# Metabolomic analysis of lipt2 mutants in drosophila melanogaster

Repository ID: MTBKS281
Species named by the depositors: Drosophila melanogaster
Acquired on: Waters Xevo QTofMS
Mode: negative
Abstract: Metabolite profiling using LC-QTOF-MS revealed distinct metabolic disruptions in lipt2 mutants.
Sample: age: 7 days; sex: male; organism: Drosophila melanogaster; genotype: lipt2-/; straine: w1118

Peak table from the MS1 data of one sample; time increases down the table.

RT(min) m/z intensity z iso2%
14.53 256.155 2.4e1 - -
14.55 389.257 2.3e1 - -
14.55 481.292 2.2e1 - -
14.55 142.023 1.7e1 - -
14.55 331.244 1.6e1 - -
14.55 116.973 7.1e0 - -
14.55 157.997 7.1e0 - -
14.56 159.041 1.4e1 - -
14.56 328.226 1.1e1 - -
14.56 129.022 1.0e1 - -
14.56 152.873 5.1e0 - -
14.57 483.311 1.3e1 - -
14.57 96.972 1.0e1 - -
14.58 449.260 2.9e1 - -
14.58 74.943 1.4e1 - -
14.58 145.053 1.1e1 - -
14.59 225.150 2.8e1 - -
14.59 243.161 2.6e1 - -
14.59 327.217 2.5e1 - -
14.59 128.958 2.2e1 - -
14.59 474.867 1.8e1 - -
14.59 377.091 1.2e1 - -
14.59 114.052 6.1e0 - -
14.60 479.272 1.5e1 - -
14.60 96.967 6.1e0 - -
14.62 297.048 2.9e1 - -
14.62 453.298 2.3e1 - -
14.62 415.307 2.0e1 - -
14.62 128.005 7.1e0 - -
14.62 99.044 7.1e0 - -
14.62 110.898 6.1e0 - -
14.63 265.139 1.5e1 - -
14.63 316.161 1.2e1 - -
14.63 91.008 1.1e1 - -
14.64 100.935 2.5e1 - -
14.64 191.099 1.5e1 - -
14.65 477.083 1.6e1 - -
14.65 441.102 1.0e1 - -
14.65 114.058 8.1e0 - -
14.65 298.038 6.2e0 - -
14.65 495.091 3.8e0 - -
14.66 525.113 2.7e1 - -
14.66 512.107 1.1e1 - -
14.66 283.199 9.7e0 - -
14.67 182.992 2.8e1 - -
14.67 208.138 9.1e0 - -
14.69 502.084 2.0e1 - -
14.69 143.036 1.3e1 - -
14.69 87.009 1.2e1 - -
14.71 313.229 2.4e1 - -
14.71 435.289 2.2e1 - -
14.71 218.053 8.1e0 - -
14.71 169.042 7.2e0 - -
14.71 61.991 6.1e0 - -
14.71 109.041 6.1e0 - -
14.72 435.283 2.4e1 - -
14.72 351.195 1.7e1 - -
14.72 589.127 1.4e1 - -
14.73 299.229 1.9e1 - -
14.73 631.092 1.8e1 - -
14.74 312.226 2.0e1 - -
14.74 507.103 1.4e1 - -
14.74 165.017 8.1e0 - -
14.76 395.061 1.5e1 - -
14.77 298.215 1.8e1 - -
14.77 386.175 1.5e1 - -
14.78 551.306 1.9e1 - -
14.78 456.970 1.3e1 - -
14.78 505.299 1.3e1 - -
14.78 184.062 1.0e1 - -
14.78 195.807 1.0e1 - -
14.79 73.031 1.1e1 - -
14.79 212.977 7.1e0 - -
14.79 377.070 6.8e0 - -
14.80 359.189 1.2e1 - -
14.81 293.175 2.9e1 - -
14.81 479.106 2.2e1 - -
14.81 94.930 1.2e1 - -
14.81 135.894 1.1e1 - -
14.81 397.311 9.4e0 - -
14.83 181.073 2.7e1 - -
14.83 92.930 1.9e1 - -
14.85 155.067 1.0e1 - -
14.85 427.052 1.0e1 - -
14.85 387.119 9.9e0 - -
14.85 102.956 9.1e0 - -
14.86 142.976 1.4e1 - -
14.87 518.129 2.2e1 - -
14.87 686.468 2.1e1 - -
14.87 586.279 1.9e1 - -
14.87 296.073 1.6e1 - -
14.88 347.199 1.7e1 - -
14.88 383.170 9.6e0 - -
14.90 74.945 1.1e1 - -
14.90 96.967 6.1e0 - -
14.92 297.154 2.9e1 - -
14.92 92.928 1.8e1 - -
14.92 392.288 1.5e1 - -
14.92 152.873 1.1e1 - -
14.93 137.892 1.1e1 - -
14.94 98.942 2.5e1 - -
14.95 383.273 2.9e1 - -
14.95 141.093 8.1e0 - -
14.97 279.238 7.0e0 - -
14.98 137.899 1.7e1 - -
14.98 377.089 1.6e1 - -
14.98 486.344 1.4e1 - -
14.98 114.053 5.3e0 - -
14.99 153.871 2.4e1 - -
14.99 116.927 9.1e0 - -
14.99 112.040 5.1e0 - -
15.00 135.895 2.9e1 - -
15.00 132.902 1.3e1 - -
15.01 391.124 8.2e0 - -
15.04 405.298 2.3e1 - -
15.04 676.581 1.6e1 - -
15.04 94.923 6.1e0 - -
15.05 128.039 9.1e0 - -
15.06 401.142 2.9e1 - -
15.06 267.164 2.2e1 - -
15.06 279.233 1.5e1 - -
15.06 765.508 1.1e1 - -
15.07 74.941 1.7e1 - -
15.07 441.112 1.3e1 - -
15.08 789.529 1.6e1 - -
15.09 764.502 1.4e1 - -
15.09 333.223 1.4e1 - -
15.09 272.231 1.1e1 - -
15.11 181.073 2.9e1 - -
15.11 393.291 1.2e1 - -
15.11 94.928 7.1e0 - -
15.11 748.500 6.1e0 - -
15.12 406.307 1.6e1 - -
15.12 231.865 1.2e1 - -
15.12 155.073 7.1e0 - -
15.13 132.871 2.3e1 - -
15.13 307.214 1.8e1 - -
15.13 191.096 7.1e0 - -
15.14 91.002 1.9e1 - -
15.14 87.047 1.2e1 - -
15.14 387.108 7.1e0 - -
15.14 925.480 6.1e0 - -
15.15 387.281 2.8e1 - -
15.15 775.538 2.6e1 1 -
15.15 449.304 1.2e1 - -
15.15 190.019 8.1e0 - -
15.15 805.644 6.6e0 - -
15.16 411.315 2.7e1 - -
15.16 137.034 1.7e1 - -
15.16 161.914 1.4e1 - -
15.16 806.611 5.0e0 - -
15.19 392.286 2.8e1 - -
15.21 201.859 2.5e1 - -
15.21 97.965 7.4e0 - -
15.21 83.027 7.1e0 - -
15.22 797.583 2.5e1 - -
15.22 145.056 8.1e0 - -
15.22 141.097 5.7e0 - -
15.23 796.588 2.1e1 - -
15.23 665.372 1.5e1 - -
15.23 74.940 1.2e1 - -
15.23 393.277 1.0e1 - -
15.23 399.954 1.0e1 - -
15.23 296.068 1.0e1 - -
15.25 119.035 1.7e1 - -
15.25 92.928 1.0e1 - -
15.25 429.328 9.6e0 - -
15.25 202.862 7.1e0 - -
15.26 154.870 1.4e1 - -
15.26 387.118 1.0e1 - -
15.27 115.921 1.2e1 - -
15.27 631.161 8.1e0 - -
15.28 284.272 2.7e1 - -
15.28 691.390 2.4e1 - -
15.28 540.330 2.1e1 - -
15.29 892.587 1.9e1 - -
15.30 798.576 1.9e1 - -
15.30 137.035 1.4e1 - -
15.30 987.639 1.1e1 - -
15.32 133.017 1.3e1 - -
15.33 229.021 1.5e1 - -
15.33 855.580 9.8e0 - -
15.33 115.000 9.1e0 - -
15.34 132.900 2.9e1 - -
15.35 153.871 2.2e1 - -
15.36 535.473 2.5e1 - -
15.36 675.391 1.4e1 - -
15.36 199.171 1.3e1 - -
15.37 161.913 2.3e1 - -
15.37 137.892 2.2e1 - -
15.37 126.999 1.6e1 - -
15.37 133.013 1.5e1 - -
15.39 790.504 2.8e1 - -
15.39 231.869 2.0e1 - -
15.39 814.558 1.9e1 - -
15.39 74.944 1.1e1 - -
15.39 110.976 1.0e1 - -
15.39 182.988 9.1e0 - -
15.40 150.890 6.1e0 - -
15.41 797.589 2.9e1 - -
